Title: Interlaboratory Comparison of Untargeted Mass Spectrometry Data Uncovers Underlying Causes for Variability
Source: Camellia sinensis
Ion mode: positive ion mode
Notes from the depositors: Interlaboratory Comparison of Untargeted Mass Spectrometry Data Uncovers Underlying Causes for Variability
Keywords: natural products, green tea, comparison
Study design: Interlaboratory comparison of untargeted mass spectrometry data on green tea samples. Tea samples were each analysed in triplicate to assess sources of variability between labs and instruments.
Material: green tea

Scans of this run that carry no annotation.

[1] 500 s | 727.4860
(467.3744 100)

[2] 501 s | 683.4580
(184.0740 100)

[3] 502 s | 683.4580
(184.0743 100)

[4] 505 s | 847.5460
(184.0748 100),
(587.4644 25)

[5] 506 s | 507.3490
(424.1461 100),
(426.1457 90),
(195.0021 77),
(425.1494 64),
(427.1450 36),
(426.1250 33),
(415.2201 28),
(313.2770 24),
(385.1156 20),
(489.3575 19),
(176.9892 19),
(443.1565 17),
(469.3304 16),
(489.2668 15)

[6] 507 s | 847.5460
(184.0727 100),
(587.4529 23),
(313.2812 23),
(829.5134 22)

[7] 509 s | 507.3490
(426.1425 100),
(195.0032 77),
(424.1460 72),
(425.1447 52),
(313.2728 25),
(428.1384 22),
(427.1424 20),
(489.2620 18),
(176.9929 18),
(384.1188 15),
(491.4279 15),
(415.2249 14),
(383.1161 14),
(371.1588 13)

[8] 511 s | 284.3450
(242.2460 100)

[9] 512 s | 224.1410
(165.0547 100),
(93.0711 41),
(121.0666 30),
(166.0578 10),
(101.9496 8),
(79.0549 7),
(91.0536 5),
(122.0674 4),
(58.0627 4),
(100.1120 4)

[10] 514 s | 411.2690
(371.1630 100),
(372.1648 23),
(373.1596 7),
(175.1107 5)

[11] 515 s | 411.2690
(371.1637 100),
(372.1649 17),
(373.1615 6)

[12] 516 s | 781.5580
(184.0744 100),
(185.0782 4)

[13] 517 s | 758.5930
(184.0736 100),
(719.3333 13),
(185.0770 9),
(720.3431 4)

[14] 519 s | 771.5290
(609.4510 100),
(610.4551 45),
(611.4576 12),
(591.4401 5),
(753.4908 4)

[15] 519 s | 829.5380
(184.0732 100),
(812.5334 22),
(535.2920 14)

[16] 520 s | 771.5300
(609.4517 100),
(610.4547 48),
(611.4588 13),
(591.4441 6),
(184.0749 3),
(612.4579 3),
(753.4948 3)

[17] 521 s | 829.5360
(184.0738 100),
(812.5379 33),
(814.5579 20),
(535.2834 13),
(813.5384 12)

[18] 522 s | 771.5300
(609.4510 100),
(610.4534 47),
(611.4566 11),
(591.4392 6),
(517.4023 4),
(753.4890 4),
(184.0747 4),
(595.4634 3)

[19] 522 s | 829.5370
(184.0734 100),
(812.5401 44),
(813.5466 14),
(794.5317 13),
(426.2155 11),
(535.2814 10),
(425.2157 10),
(778.5405 8)

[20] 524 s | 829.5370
(426.2177 100),
(425.2137 98),
(184.0740 85),
(812.5390 27),
(427.2191 23),
(794.5383 11),
(778.5356 7),
(813.5368 7),
(811.5154 5),
(795.5415 5),
(428.2248 5),
(535.2860 4)

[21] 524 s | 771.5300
(609.4520 100),
(610.4539 43),
(425.2148 13),
(611.4597 11),
(184.0749 7),
(591.4375 6),
(371.1614 6),
(592.4402 4),
(753.4998 4),
(426.2155 3),
(517.4036 3)

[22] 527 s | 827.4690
(425.2154 100),
(426.2188 23),
(427.2215 4)

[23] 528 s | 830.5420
(184.0735 100),
(830.5468 69),
(812.5413 44),
(813.5432 21),
(794.5304 19),
(778.5372 18),
(795.5388 9),
(426.2176 8),
(796.5423 8),
(771.4689 7),
(425.2113 6),
(185.0794 6),
(779.5388 6),
(772.4775 5)

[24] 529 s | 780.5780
(184.0733 100)

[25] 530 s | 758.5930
(184.0733 100),
(185.0761 7),
(719.3371 3)

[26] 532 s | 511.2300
(339.2897 100),
(340.2939 28),
(469.3348 11),
(155.0094 11),
(475.2743 9),
(495.3377 8),
(471.3437 7),
(455.3536 7),
(351.1347 6),
(397.2682 4),
(435.3266 4),
(473.3174 4),
(311.2119 4),
(426.3128 4)

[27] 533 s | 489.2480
(105.0702 100),
(339.2911 20),
(119.0500 15),
(475.2774 12),
(365.1420 11),
(410.1330 10),
(371.1603 5),
(369.0976 4),
(369.1720 4),
(132.0397 4),
(448.3850 4),
(451.3043 4),
(106.0724 4),
(366.1449 4)

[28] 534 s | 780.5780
(184.0745 100),
(185.0742 5)

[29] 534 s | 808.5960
(184.0737 100),
(790.5565 30),
(650.4371 22),
(791.5604 17),
(794.5289 16),
(772.5500 15),
(690.4708 14),
(651.4387 10),
(691.4771 5),
(792.5097 5),
(773.5635 5),
(792.5680 5),
(185.0770 5),
(793.5262 3)

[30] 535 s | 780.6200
(184.0742 100),
(185.0767 7)
